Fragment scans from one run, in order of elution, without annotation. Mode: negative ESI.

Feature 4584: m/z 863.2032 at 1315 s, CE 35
283.0480 5
311.1542 22
431.1409 100
827.1303 16

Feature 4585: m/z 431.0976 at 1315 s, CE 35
311.2734 35
312.0755 100
342.0791 7

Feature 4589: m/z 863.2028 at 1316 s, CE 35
283.1342 4
311.2052 13
431.1373 100
827.3060 14

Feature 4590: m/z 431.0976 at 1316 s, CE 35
311.1591 28
312.0755 100
342.1133 8

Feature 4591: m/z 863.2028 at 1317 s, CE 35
283.0585 10
311.1417 16
312.0522 15
431.1214 100
432.1032 54
500.1505 3
720.3121 6
741.2820 4
819.2568 4
827.0096 29
828.0375 25

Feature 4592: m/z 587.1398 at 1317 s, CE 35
245.1162 7
271.1100 4
289.0216 100
297.1621 8
315.0989 12
435.1466 46
441.0098 4
449.1602 22
461.1352 4

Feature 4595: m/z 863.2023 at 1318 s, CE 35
311.2000 22
431.0830 100
786.9717 4
827.1865 14

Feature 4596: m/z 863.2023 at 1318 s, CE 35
283.0856 10
283.9967 5
311.1065 25
312.1920 15
431.1199 100
432.1492 70
575.7439 6
682.1849 3
693.5744 3
770.0991 5
791.0197 5
819.2740 5
827.1368 41
828.1214 24
845.8875 4

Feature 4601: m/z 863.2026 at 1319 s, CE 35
283.1296 10
311.1110 21
341.2863 4
431.0895 100
778.1288 3
827.0289 11

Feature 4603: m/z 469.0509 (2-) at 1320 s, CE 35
169.0193 27
317.3173 10
384.1867 7
393.2093 100
617.0147 10
618.0975 4
768.9304 78
770.0143 25

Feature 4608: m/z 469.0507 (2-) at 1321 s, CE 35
169.0013 29
317.0350 9
384.0809 5
393.1650 100
617.0276 12
768.9015 82
770.0261 26

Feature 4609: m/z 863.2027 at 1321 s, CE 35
283.1290 4
311.2116 21
431.1301 100
777.6804 3
827.1671 16

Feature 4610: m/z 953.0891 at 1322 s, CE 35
909.0073 3
916.9581 12
934.8022 100

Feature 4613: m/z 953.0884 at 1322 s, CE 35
908.9146 4
916.8713 12
934.7900 100

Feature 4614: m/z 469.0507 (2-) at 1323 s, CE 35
169.0142 31
317.0382 9
384.2357 8
393.0871 100
393.7016 19
459.4367 7
616.9943 12
768.9084 89
769.9177 26

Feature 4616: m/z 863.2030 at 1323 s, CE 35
283.1669 16
311.1187 14
406.9891 3
431.1779 100
515.3344 4
543.3053 5
561.3366 12
574.9108 5
640.7267 4
693.2560 3
805.4137 7
819.3240 6
827.1967 46
839.9182 10
844.8816 6
846.9271 5

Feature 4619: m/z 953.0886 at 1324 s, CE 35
908.9496 4
916.9600 11
934.8237 100

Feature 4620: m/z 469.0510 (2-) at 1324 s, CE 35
169.0207 33
317.1965 11
384.0360 7
393.0929 100
393.6980 22
459.4489 10
617.0363 12
768.9562 91
770.0361 31

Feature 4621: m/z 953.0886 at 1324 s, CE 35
916.9211 3
917.9147 16
935.0003 28
935.8521 100

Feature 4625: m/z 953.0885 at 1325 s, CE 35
908.8906 3
916.8425 14
934.7702 100

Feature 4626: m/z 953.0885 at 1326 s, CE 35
910.0142 3
918.0157 15
935.2395 12
935.8547 100

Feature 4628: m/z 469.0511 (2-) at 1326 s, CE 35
168.9744 30
317.0859 7
384.0346 6
393.1669 100
454.5566 3
459.6425 12
616.9539 12
618.0995 4
768.9595 81
770.0193 24

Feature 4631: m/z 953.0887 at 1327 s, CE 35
916.8599 14
934.8166 100

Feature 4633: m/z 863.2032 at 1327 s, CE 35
283.2836 29
310.8386 34
339.2047 23
405.3026 26
431.1439 100
512.5817 20
515.7963 18
594.6171 16
615.2148 19
729.0835 22
741.3010 94
799.6360 30
801.2686 29
818.9295 39
827.3704 25
843.9064 14
845.0420 37

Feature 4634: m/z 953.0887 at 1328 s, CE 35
917.9890 13
935.7123 100

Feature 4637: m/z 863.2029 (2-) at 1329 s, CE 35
283.2966 30
311.0426 38
379.1627 71
431.2060 84
503.1335 51
524.0187 39
574.4753 42
709.1985 55
717.2656 100
766.8732 28
783.2209 30
802.6867 67
819.2706 25
827.5362 33
844.4466 30
845.4339 97
1142.0195 50

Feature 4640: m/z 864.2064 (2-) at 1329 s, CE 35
311.4028 21
430.7239 19
431.4758 29
432.3682 34
446.3979 30
450.5394 43
532.3530 65
575.1392 21
585.2184 28
588.7430 23
635.0242 42
669.1405 56
693.0314 39
694.0974 44
695.9499 23
699.4034 34
711.8787 77
736.9549 100
738.4099 25
772.0707 75
805.7449 39
817.7491 40
842.0617 96
845.1393 33
846.0521 50
960.2180 23
988.6481 32
1255.9752 45

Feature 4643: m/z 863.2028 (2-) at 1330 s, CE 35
283.1480 23
405.0662 41
494.9572 45
557.2858 39
572.3115 41
617.3387 49
693.1793 62
699.0410 54
701.5019 40
710.9680 99
743.0854 29
769.6581 100
774.9523 57
827.3490 38
938.7784 22
1117.1328 88
1438.6875 42

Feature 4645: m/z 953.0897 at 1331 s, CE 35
916.8751 15
934.8357 100

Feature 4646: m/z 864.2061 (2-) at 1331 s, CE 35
432.0059 87
452.0170 18
465.2975 16
568.1050 41
574.9145 63
694.1322 16
701.2911 78
712.2527 44
718.2383 35
724.9995 40
773.0362 20
776.0042 22
810.4285 40
827.0767 43
828.3278 40
845.0649 27
846.1754 100
1151.2563 48
1173.0850 84

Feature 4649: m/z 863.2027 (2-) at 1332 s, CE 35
311.5109 26
321.2733 26
431.1818 100
478.2164 51
495.1981 37
506.3296 14
540.8940 20
575.1994 38
577.1922 72
585.2419 39
596.2176 31
711.1722 20
717.2519 36
752.1677 31
773.8907 28
819.0333 30
1151.0691 32
1310.1825 16

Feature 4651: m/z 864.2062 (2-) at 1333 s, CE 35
419.0608 33
430.9511 23
449.2846 22
533.1220 24
558.7158 34
589.0726 74
627.9805 79
637.6741 51
687.8901 26
693.0497 40
694.0473 34
694.7612 49
699.2681 49
703.1351 40
718.3222 26
719.1898 31
734.8798 36
736.8256 26
739.0894 22
766.1647 37
773.8910 54
787.4937 64
795.0389 47
801.7570 100
804.9393 36
845.5845 57
854.7415 26
1211.3289 24

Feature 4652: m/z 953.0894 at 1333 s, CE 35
916.9301 15
934.8049 100

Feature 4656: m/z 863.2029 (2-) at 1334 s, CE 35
287.4247 33
491.1847 30
516.1201 16
575.1731 100
585.3306 18
594.7661 28
661.0025 72
679.9720 22
683.3385 62
692.8586 49
711.1864 27
736.9151 43
743.0853 93
760.5246 25
786.8332 100
814.6847 47
826.5106 23
831.2801 67
1438.9744 20

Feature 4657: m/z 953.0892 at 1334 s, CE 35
916.8984 15
934.8259 100

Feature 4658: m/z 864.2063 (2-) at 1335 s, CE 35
312.1270 14
323.1179 25
324.8717 18
340.0131 17
419.1277 27
431.7443 76
471.1332 49
476.9814 22
514.8813 34
541.1644 31
669.2980 14
693.0804 52
711.1273 55
712.1271 20
738.2592 19
742.8132 31
744.3144 15
778.5267 16
787.9690 35
796.6918 50
817.9883 100
827.0054 39
829.0546 14
845.8806 34
847.6726 19
1150.9341 19
1165.1412 38
1212.9796 55

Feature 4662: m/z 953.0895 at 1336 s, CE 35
916.9047 14
934.7914 100

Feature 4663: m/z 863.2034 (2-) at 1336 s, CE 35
286.8383 70
289.1154 44
298.9455 24
395.1789 25
431.1752 89
507.5151 31
589.1962 27
607.9699 42
665.6057 35
682.8875 42
688.4520 28
693.2125 92
701.2776 41
711.1478 52
731.2429 24
736.6650 100
737.3651 43
752.3849 19
760.0237 69
845.3212 37
892.2013 31
1139.0757 56

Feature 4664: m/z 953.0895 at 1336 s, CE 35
917.0958 5
917.9936 15
935.0053 34
935.8215 100

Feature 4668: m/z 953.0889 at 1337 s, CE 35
916.8793 14
934.7988 100

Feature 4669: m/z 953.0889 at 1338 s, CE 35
917.9029 16
935.2632 17
935.8742 100

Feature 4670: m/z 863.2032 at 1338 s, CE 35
287.1208 59
288.3466 18
342.1313 18
425.3281 19
437.1838 17
452.3577 33
566.1786 21
576.0881 35
635.0844 32
649.4609 19
693.1229 55
709.7680 34
711.0616 74
718.9858 21
725.0969 54
728.4968 42
737.1187 74
759.2000 69
776.0647 27
796.2921 20
803.3225 43
812.7542 23
819.2664 34
826.5340 20
827.4013 81
830.8872 21
845.0038 100
845.6667 80

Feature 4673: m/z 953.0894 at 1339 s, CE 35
917.0435 13
934.2335 10
934.8450 100

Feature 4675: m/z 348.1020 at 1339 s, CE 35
207.1021 100
303.9958 85

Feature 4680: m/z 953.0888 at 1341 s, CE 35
916.9717 14
934.7827 100

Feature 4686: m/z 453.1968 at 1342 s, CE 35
407.1026 100
431.0474 6
439.1791 3

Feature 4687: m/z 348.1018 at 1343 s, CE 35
207.1298 100
304.1554 91

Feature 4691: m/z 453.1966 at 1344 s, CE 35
407.1307 100
431.1530 8

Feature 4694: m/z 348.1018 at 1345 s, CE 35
207.0482 100
304.0577 81

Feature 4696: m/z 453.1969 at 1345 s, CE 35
407.1306 100
431.1528 8

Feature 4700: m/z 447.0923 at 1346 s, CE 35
285.0295 100
327.1307 4

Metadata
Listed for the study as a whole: Jatropha curcas, blank sample
MS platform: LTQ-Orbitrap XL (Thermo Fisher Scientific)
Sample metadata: tissue: fruit; organism: Jatropha curcas; isolate: KDRI2022_SE15_JC0001; dev stage: stage 1 (female flower-buds)
Study: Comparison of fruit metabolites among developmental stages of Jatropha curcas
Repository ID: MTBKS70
